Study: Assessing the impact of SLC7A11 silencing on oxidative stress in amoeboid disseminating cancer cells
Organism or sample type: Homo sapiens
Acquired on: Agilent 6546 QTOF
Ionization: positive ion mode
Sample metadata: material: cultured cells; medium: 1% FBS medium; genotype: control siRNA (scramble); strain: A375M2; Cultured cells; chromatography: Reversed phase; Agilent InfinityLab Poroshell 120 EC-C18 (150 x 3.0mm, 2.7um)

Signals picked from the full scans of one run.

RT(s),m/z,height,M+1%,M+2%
1046,395.166,3.5e4,23,-
1047,266.283,1.7e5,21,-
1049,323.145,1.4e6,18,3
1049,241.142,8.6e4,13,-
1049,269.137,6.7e4,19,-
1049,107.085,5.6e4,13,-
1049,163.074,5.0e4,12,-
1049,181.121,4.2e4,11,-
1049,209.116,3.2e4,16,-
1050,135.080,5.3e4,13,-
1050,453.171,4.2e4,29,-
1054,321.129,6.5e4,21,-
1054,417.142,4.7e4,21,6
1054,409.181,4.5e4,23,-
1061,257.113,1.6e5,18,2
1061,235.132,4.0e4,16,-
1062,399.147,9.3e4,30,6
1062,411.197,7.2e4,22,-
1063,298.345,1.5e5,25,3
1069,539.207,6.7e4,29,6
1070,315.155,3.3e4,18,-
1085,919.474,6.8e4,49,15
1086,516.377,8.2e4,42,8
1086,525.228,4.0e4,25,7
1088,453.207,1.9e5,27,6
1089,435.197,3.4e5,23,4
1089,413.215,3.2e4,23,-
1091,495.217,4.8e4,28,-
1093,332.330,5.8e6,26,3
1093,240.267,2.8e5,20,-
1094,402.356,5.6e4,25,-
1094,601.251,4.1e4,35,10
1096,502.290,3.1e4,30,-
1097,339.110,2.5e5,22,3
1097,147.080,6.2e4,16,-
1097,729.385,5.0e4,48,13
1097,524.272,3.2e4,35,-
1098,451.192,1.1e5,24,-
1098,823.310,3.6e4,42,15
1099,339.176,4.0e4,-,-
1104,312.361,4.0e4,32,-
1107,423.197,5.7e4,27,6
1108,284.330,9.3e4,25,-
1108,411.356,3.7e4,26,-
1110,413.290,1.6e5,-,-
1111,414.310,3.7e4,-,-
1114,326.377,1.3e7,28,4
1114,186.221,1.9e5,13,-
1114,184.205,4.2e4,-,-
1115,609.332,3.4e4,35,-
1118,298.345,5.2e4,22,-
1120,430.241,3.3e4,-,-
1124,429.238,1.0e5,-,-
1124,392.286,7.7e4,-,-
1125,121.028,3.9e4,-,-
1125,149.030,3.3e4,-,-
1126,549.235,6.5e4,30,8
1126,150.026,4.4e4,-,-
1129,415.271,1.9e5,15,-
1129,301.139,9.8e4,-,-
1129,804.598,3.7e4,-,-
1130,381.144,3.0e4,28,-
1131,413.265,4.3e6,-,-
1131,773.399,1.3e5,52,18
1131,383.123,8.0e4,31,5
1131,247.072,3.2e4,22,-
1132,365.113,9.2e4,29,-
1132,324.361,6.1e4,24,-
1132,167.033,5.5e4,-,-
1134,414.268,1.2e6,-,-
1134,367.128,3.6e4,32,-
1135,149.023,4.4e5,-,-
1135,413.191,6.4e4,33,-
1136,803.540,1.5e6,-,-
1136,413.291,1.9e5,-,-
1137,371.115,1.7e5,31,4
1137,761.390,8.4e4,48,15
1137,147.080,6.1e4,14,-
1137,554.285,4.9e4,32,-
1137,576.266,4.7e4,39,11
1137,547.248,2.9e4,30,15
1138,391.282,2.6e5,-,-
1139,804.543,8.5e5,29,7
1139,360.361,2.8e5,28,4
1139,279.158,6.0e4,21,-
1141,509.233,8.7e4,30,8
1142,803.596,5.8e4,-,-
1144,430.387,6.6e4,27,-
1145,431.296,3.7e4,25,-
1147,387.270,8.2e4,21,28
1148,343.244,6.1e4,23,-
1149,530.285,9.5e4,29,7
1149,299.218,3.8e4,20,-
1150,552.267,9.7e4,33,-
1150,574.249,4.9e4,31,-
1150,351.176,2.9e4,26,-
1151,439.228,2.9e4,25,-
1152,312.361,3.7e4,33,-
1152,400.376,3.2e4,27,-
1155,465.243,3.5e4,26,-
1156,289.152,4.8e4,16,-
1157,641.311,3.1e4,36,13
1158,451.228,6.3e4,29,-
1159,927.667,5.9e4,58,28
1159,735.440,4.1e4,43,14
1159,943.662,4.1e4,63,27
1160,345.165,1.5e5,24,-
1161,717.430,6.0e4,49,15
1161,241.121,4.8e4,22,-
1162,327.155,8.0e5,18,4
1162,213.126,4.6e4,19,-
1162,273.147,3.7e4,23,-
1163,351.134,5.3e5,24,4
1163,741.409,1.6e5,55,16
1163,209.095,7.9e4,16,-
1163,381.144,3.2e4,21,-
1163,865.537,3.1e4,66,28
1166,199.111,4.7e4,18,-
1166,143.085,4.5e4,11,-
1167,388.382,6.3e4,20,-
1169,569.290,9.9e4,34,9
1169,556.300,4.7e4,37,-
1169,578.282,4.6e4,35,-
1170,359.198,6.9e4,21,8
1170,419.202,3.4e4,26,-
1171,386.380,8.4e5,29,-
1171,235.168,2.0e5,19,-
1173,249.183,6.0e4,20,-
1173,493.238,4.3e4,26,11
1173,569.379,4.3e4,36,10
1173,282.278,3.6e4,-,-
1174,352.244,9.5e4,23,-
1174,567.274,4.7e4,30,-
1176,537.440,4.0e4,-,-
1177,465.243,6.9e4,25,-
1178,561.228,2.9e5,29,6
1179,221.116,2.6e5,17,-
1179,161.095,7.9e4,16,-
1179,587.482,7.6e4,51,15
1179,294.205,6.2e4,19,-
1179,235.131,6.1e4,16,-
1179,203.106,5.9e4,11,-
1179,277.178,4.3e4,19,-
1179,315.135,4.1e4,23,-
1179,124.086,3.8e4,-,-
1179,340.392,3.0e4,-,-
1180,299.160,3.0e5,22,3
1181,607.239,5.6e4,35,-
1184,381.144,7.7e4,34,6
1184,365.113,5.3e4,29,-
1185,521.204,1.7e5,34,7
1189,421.218,1.6e6,24,5
1189,479.259,5.8e4,25,-
1189,416.262,5.1e4,24,-
1189,399.235,4.9e4,28,-
1190,497.212,8.5e4,34,-
1191,489.207,2.2e6,26,5
1191,484.252,1.4e5,29,7
1191,395.204,8.4e4,26,-
1191,505.181,4.7e4,29,-
1191,225.111,3.5e4,-,-
1191,512.283,3.2e4,31,-
1191,467.225,3.0e4,28,-
1192,365.134,8.3e4,24,5
1194,293.173,3.8e4,-,-
1194,480.402,2.9e4,37,-
1195,593.290,3.6e4,-,-
